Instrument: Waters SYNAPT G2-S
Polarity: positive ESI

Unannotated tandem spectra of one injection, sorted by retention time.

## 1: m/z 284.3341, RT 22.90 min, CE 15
mz 54.931 intens 54 | mz 82.098 intens 57 | mz 96.075 intens 71 | mz 97.856 intens 121 | mz 109.100 intens 90 | mz 109.982 intens 79 | mz 162.097 intens 94 | mz 201.228 intens 91 | mz 204.806 intens 56 | mz 212.827 intens 118 | mz 284.334 intens 10000

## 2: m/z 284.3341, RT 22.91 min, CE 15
mz 132.111 intens 88 | mz 202.875 intens 190 | mz 212.270 intens 52 | mz 212.814 intens 52 | mz 235.022 intens 72 | mz 243.172 intens 92 | mz 268.306 intens 60 | mz 284.334 intens 10000

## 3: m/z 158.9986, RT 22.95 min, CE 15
mz 98.918 intens 5356 | mz 103.888 intens 6787 | mz 134.296 intens 10000

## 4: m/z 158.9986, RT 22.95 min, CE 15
mz 54.046 intens 6587 | mz 117.692 intens 10000

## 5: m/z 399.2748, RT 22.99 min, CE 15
mz 56.038 intens 1265 | mz 59.019 intens 1047 | mz 72.944 intens 901 | mz 119.912 intens 1329 | mz 166.157 intens 793 | mz 168.048 intens 836 | mz 192.907 intens 1029 | mz 209.142 intens 1029 | mz 240.238 intens 1008 | mz 255.162 intens 1309 | mz 289.355 intens 1351 | mz 290.163 intens 793 | mz 295.304 intens 1394 | mz 297.711 intens 836 | mz 302.947 intens 836 | mz 312.049 intens 836 | mz 349.245 intens 1394 | mz 362.993 intens 1265 | mz 376.695 intens 986 | mz 384.247 intens 901 | mz 392.140 intens 879 | mz 399.274 intens 10000

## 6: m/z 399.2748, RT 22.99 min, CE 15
mz 54.028 intens 612 | mz 61.915 intens 682 | mz 144.084 intens 2041 | mz 153.004 intens 714 | mz 153.090 intens 2603 | mz 180.092 intens 689 | mz 202.058 intens 842 | mz 255.041 intens 587 | mz 289.229 intens 587 | mz 299.133 intens 612 | mz 304.199 intens 919 | mz 308.185 intens 1556 | mz 334.840 intens 663 | mz 340.039 intens 893 | mz 341.208 intens 893 | mz 345.014 intens 2092 | mz 369.718 intens 612 | mz 371.896 intens 893 | mz 373.341 intens 1046 | mz 375.059 intens 893 | mz 388.464 intens 995 | mz 399.276 intens 10000

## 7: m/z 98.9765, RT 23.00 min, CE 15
mz 59.347 intens 3489 | mz 61.758 intens 4380 | mz 62.474 intens 10000 | mz 65.666 intens 3721 | mz 66.234 intens 3489 | mz 66.818 intens 4419 | mz 72.328 intens 4419 | mz 88.642 intens 3257 | mz 93.324 intens 6743

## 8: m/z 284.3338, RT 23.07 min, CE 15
mz 50.035 intens 132 | mz 53.082 intens 128 | mz 54.912 intens 60 | mz 63.894 intens 58 | mz 111.021 intens 103 | mz 118.957 intens 58 | mz 126.859 intens 78 | mz 170.959 intens 126 | mz 185.111 intens 62 | mz 185.140 intens 56 | mz 190.924 intens 80 | mz 195.948 intens 109 | mz 216.957 intens 58 | mz 220.867 intens 62 | mz 222.741 intens 58 | mz 224.136 intens 121 | mz 231.771 intens 117 | mz 263.956 intens 99 | mz 274.697 intens 60 | mz 278.029 intens 55 | mz 282.701 intens 64 | mz 284.335 intens 10000

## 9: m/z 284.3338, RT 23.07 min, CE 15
mz 72.027 intens 53 | mz 115.130 intens 84 | mz 128.860 intens 120 | mz 128.864 intens 60 | mz 240.011 intens 80 | mz 247.872 intens 86 | mz 264.259 intens 67 | mz 278.990 intens 61 | mz 284.333 intens 10000

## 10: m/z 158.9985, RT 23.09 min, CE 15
mz 52.902 intens 4888 | mz 56.021 intens 4617 | mz 65.086 intens 7603 | mz 70.937 intens 5977 | mz 70.973 intens 4072 | mz 76.913 intens 10000 | mz 77.956 intens 4888 | mz 80.055 intens 7041 | mz 81.018 intens 8691 | mz 99.005 intens 7061 | mz 99.910 intens 4243 | mz 111.928 intens 4617 | mz 115.900 intens 4346 | mz 118.933 intens 6787 | mz 119.865 intens 8145 | mz 119.877 intens 6245 | mz 131.074 intens 5415 | mz 135.877 intens 5161 | mz 140.992 intens 4072 | mz 147.157 intens 7334 | mz 149.858 intens 6519 | mz 154.192 intens 4072

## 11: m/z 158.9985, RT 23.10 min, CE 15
mz 59.023 intens 7798 | mz 64.026 intens 4399 | mz 80.881 intens 3967 | mz 82.085 intens 4600 | mz 88.003 intens 6802 | mz 90.075 intens 3000 | mz 116.890 intens 3799 | mz 121.077 intens 3601 | mz 140.890 intens 3401 | mz 153.095 intens 10000

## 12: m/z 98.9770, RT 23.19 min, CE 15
mz 71.929 intens 3706 | mz 73.987 intens 4250 | mz 80.108 intens 7251 | mz 82.087 intens 8750 | mz 83.011 intens 10000 | mz 89.058 intens 3750 | mz 97.048 intens 3501

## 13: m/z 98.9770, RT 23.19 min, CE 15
mz 85.815 intens 10000 | mz 89.551 intens 9448

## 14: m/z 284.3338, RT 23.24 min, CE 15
mz 79.869 intens 208 | mz 102.077 intens 197 | mz 105.890 intens 211 | mz 122.916 intens 194 | mz 127.868 intens 218 | mz 137.026 intens 135 | mz 152.193 intens 135 | mz 159.868 intens 118 | mz 159.964 intens 125 | mz 165.833 intens 187 | mz 166.827 intens 277 | mz 166.949 intens 118 | mz 182.961 intens 135 | mz 189.179 intens 138 | mz 195.828 intens 166 | mz 213.139 intens 135 | mz 258.037 intens 118 | mz 268.299 intens 183 | mz 269.846 intens 149 | mz 273.266 intens 114 | mz 275.139 intens 159 | mz 284.333 intens 10000

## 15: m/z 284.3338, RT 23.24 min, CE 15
mz 54.963 intens 123 | mz 55.039 intens 59 | mz 71.087 intens 73 | mz 81.876 intens 53 | mz 92.051 intens 94 | mz 94.067 intens 106 | mz 134.073 intens 61 | mz 146.916 intens 106 | mz 152.129 intens 109 | mz 160.117 intens 128 | mz 167.055 intens 106 | mz 179.926 intens 53 | mz 187.879 intens 78 | mz 200.121 intens 84 | mz 218.803 intens 53 | mz 219.242 intens 112 | mz 234.298 intens 131 | mz 236.004 intens 53 | mz 240.237 intens 53 | mz 256.732 intens 151 | mz 267.207 intens 61 | mz 284.335 intens 10000

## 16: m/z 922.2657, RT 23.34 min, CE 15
mz 99.056 intens 1719 | mz 136.063 intens 2340 | mz 257.715 intens 1141 | mz 261.130 intens 1333 | mz 330.137 intens 1126 | mz 361.746 intens 919 | mz 415.262 intens 10000 | mz 415.272 intens 5562 | mz 416.266 intens 3047 | mz 416.273 intens 1173 | mz 417.271 intens 2957 | mz 428.041 intens 1688 | mz 508.017 intens 889 | mz 602.965 intens 889 | mz 733.052 intens 1362 | mz 770.522 intens 1215 | mz 771.615 intens 963 | mz 780.162 intens 1037 | mz 884.920 intens 1289 | mz 887.904 intens 919 | mz 922.258 intens 3447 | mz 922.276 intens 1945

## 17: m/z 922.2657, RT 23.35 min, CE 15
mz 136.066 intens 1047 | mz 169.065 intens 362 | mz 261.128 intens 362 | mz 308.908 intens 821 | mz 313.195 intens 583 | mz 344.819 intens 339 | mz 365.750 intens 369 | mz 415.265 intens 10000 | mz 416.270 intens 2297 | mz 428.040 intens 2384 | mz 497.865 intens 331 | mz 546.878 intens 3713 | mz 547.235 intens 475 | mz 550.767 intens 407 | mz 613.377 intens 341 | mz 698.243 intens 392 | mz 751.385 intens 527 | mz 827.743 intens 573 | mz 855.923 intens 377 | mz 892.589 intens 444 | mz 915.635 intens 580 | mz 922.270 intens 5581

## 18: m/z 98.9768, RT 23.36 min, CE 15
mz 50.009 intens 3501 | mz 56.968 intens 9917 | mz 59.051 intens 4500 | mz 63.068 intens 10000 | mz 65.088 intens 3501 | mz 74.018 intens 9248 | mz 77.998 intens 5000 | mz 80.975 intens 6748 | mz 83.898 intens 3750 | mz 86.914 intens 3999 | mz 87.881 intens 3501 | mz 88.005 intens 7998 | mz 90.076 intens 8999 | mz 91.048 intens 7998

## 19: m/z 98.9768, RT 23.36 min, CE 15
mz 50.184 intens 2942 | mz 51.892 intens 3477 | mz 61.743 intens 3333 | mz 65.784 intens 3088 | mz 69.707 intens 3726 | mz 71.822 intens 10000 | mz 74.815 intens 3530 | mz 92.202 intens 5688 | mz 93.416 intens 6470 | mz 95.008 intens 6274

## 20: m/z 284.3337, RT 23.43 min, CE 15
mz 93.054 intens 93 | mz 129.095 intens 69 | mz 208.035 intens 69 | mz 226.081 intens 73 | mz 226.156 intens 77 | mz 268.306 intens 85 | mz 284.336 intens 10000

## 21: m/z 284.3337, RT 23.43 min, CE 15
mz 55.020 intens 78 | mz 66.885 intens 93 | mz 179.966 intens 56 | mz 208.059 intens 62 | mz 209.014 intens 59 | mz 210.159 intens 84 | mz 240.067 intens 221 | mz 269.307 intens 96 | mz 284.334 intens 10000

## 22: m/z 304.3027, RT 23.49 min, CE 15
mz 67.950 intens 2367 | mz 68.056 intens 3740 | mz 91.054 intens 5645 | mz 97.869 intens 2443 | mz 113.864 intens 2900 | mz 128.851 intens 3281 | mz 136.079 intens 3665 | mz 138.010 intens 3130 | mz 177.115 intens 3130 | mz 178.098 intens 2900 | mz 184.868 intens 2900 | mz 186.169 intens 2520 | mz 197.134 intens 4885 | mz 199.897 intens 3589 | mz 205.007 intens 2749 | mz 213.245 intens 10000 | mz 223.171 intens 2595 | mz 250.064 intens 2671 | mz 269.893 intens 2520 | mz 281.281 intens 2710 | mz 284.156 intens 4810 | mz 304.304 intens 6519

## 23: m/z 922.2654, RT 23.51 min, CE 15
mz 136.063 intens 501 | mz 159.061 intens 418 | mz 184.099 intens 381 | mz 261.125 intens 510 | mz 313.201 intens 354 | mz 330.063 intens 443 | mz 341.095 intens 414 | mz 410.029 intens 406 | mz 415.265 intens 10000 | mz 416.268 intens 4136 | mz 417.262 intens 409 | mz 417.278 intens 464 | mz 428.044 intens 1217 | mz 508.006 intens 443 | mz 508.656 intens 306 | mz 525.126 intens 368 | mz 608.133 intens 422 | mz 794.156 intens 348 | mz 805.134 intens 364 | mz 867.548 intens 584 | mz 870.795 intens 373 | mz 922.269 intens 4543

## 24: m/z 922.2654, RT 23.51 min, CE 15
mz 99.055 intens 321 | mz 136.063 intens 546 | mz 155.143 intens 287 | mz 159.061 intens 359 | mz 261.126 intens 397 | mz 261.132 intens 382 | mz 262.135 intens 317 | mz 313.198 intens 1065 | mz 314.200 intens 409 | mz 382.222 intens 267 | mz 409.224 intens 359 | mz 410.030 intens 325 | mz 415.266 intens 10000 | mz 415.290 intens 252 | mz 416.270 intens 2250 | mz 417.263 intens 909 | mz 428.032 intens 486 | mz 428.041 intens 1732 | mz 429.044 intens 375 | mz 430.033 intens 260 | mz 530.018 intens 283 | mz 922.267 intens 4351

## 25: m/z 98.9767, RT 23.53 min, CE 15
mz 56.029 intens 2500 | mz 56.967 intens 4333 | mz 59.924 intens 4307 | mz 60.902 intens 2500 | mz 61.057 intens 2666 | mz 64.898 intens 4500 | mz 65.948 intens 2834 | mz 67.998 intens 2333 | mz 70.911 intens 5781 | mz 78.942 intens 2500 | mz 80.006 intens 3167 | mz 81.113 intens 2485 | mz 83.094 intens 2500 | mz 86.121 intens 4500 | mz 86.999 intens 6001 | mz 88.036 intens 10000 | mz 95.023 intens 3167 | mz 96.042 intens 8335 | mz 96.974 intens 2500

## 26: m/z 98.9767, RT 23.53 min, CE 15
mz 52.255 intens 7778 | mz 56.639 intens 7144 | mz 64.260 intens 8931 | mz 64.538 intens 10000 | mz 74.467 intens 8218 | mz 80.853 intens 5713 | mz 91.582 intens 5356

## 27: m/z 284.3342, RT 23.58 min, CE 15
mz 57.896 intens 130 | mz 99.027 intens 151 | mz 128.942 intens 200 | mz 142.020 intens 114 | mz 157.156 intens 122 | mz 161.040 intens 139 | mz 164.804 intens 122 | mz 164.895 intens 432 | mz 177.797 intens 135 | mz 179.220 intens 175 | mz 182.072 intens 126 | mz 184.908 intens 167 | mz 188.195 intens 151 | mz 217.935 intens 241 | mz 217.980 intens 155 | mz 223.932 intens 196 | mz 225.272 intens 179 | mz 229.997 intens 135 | mz 237.958 intens 143 | mz 240.764 intens 143 | mz 281.879 intens 310 | mz 284.334 intens 10000

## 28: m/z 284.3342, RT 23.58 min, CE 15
mz 62.994 intens 75 | mz 91.056 intens 79 | mz 97.085 intens 141 | mz 117.096 intens 176 | mz 117.115 intens 109 | mz 142.924 intens 63 | mz 161.069 intens 121 | mz 178.082 intens 67 | mz 209.967 intens 109 | mz 211.002 intens 71 | mz 212.042 intens 67 | mz 221.794 intens 151 | mz 233.873 intens 59 | mz 236.783 intens 88 | mz 238.160 intens 105 | mz 239.074 intens 113 | mz 258.149 intens 151 | mz 267.997 intens 100 | mz 273.012 intens 88 | mz 277.160 intens 79 | mz 284.333 intens 10000

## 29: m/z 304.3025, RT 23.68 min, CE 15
mz 91.054 intens 651 | mz 91.058 intens 3608 | mz 153.094 intens 690 | mz 156.058 intens 1509 | mz 178.781 intens 819 | mz 212.239 intens 10000 | mz 213.245 intens 1121 | mz 229.770 intens 2328 | mz 243.804 intens 1379 | mz 254.774 intens 1552 | mz 270.127 intens 1164 | mz 291.250 intens 646 | mz 304.304 intens 9614

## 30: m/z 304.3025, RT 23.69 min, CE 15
mz 91.054 intens 3396 | mz 92.059 intens 1306 | mz 112.012 intens 597 | mz 116.931 intens 634 | mz 137.034 intens 933 | mz 142.123 intens 560 | mz 142.895 intens 784 | mz 162.091 intens 858 | mz 179.184 intens 597 | mz 202.149 intens 671 | mz 207.035 intens 1082 | mz 211.117 intens 746 | mz 212.239 intens 1791 | mz 223.142 intens 1642 | mz 284.173 intens 709 | mz 298.960 intens 746 | mz 304.304 intens 10000
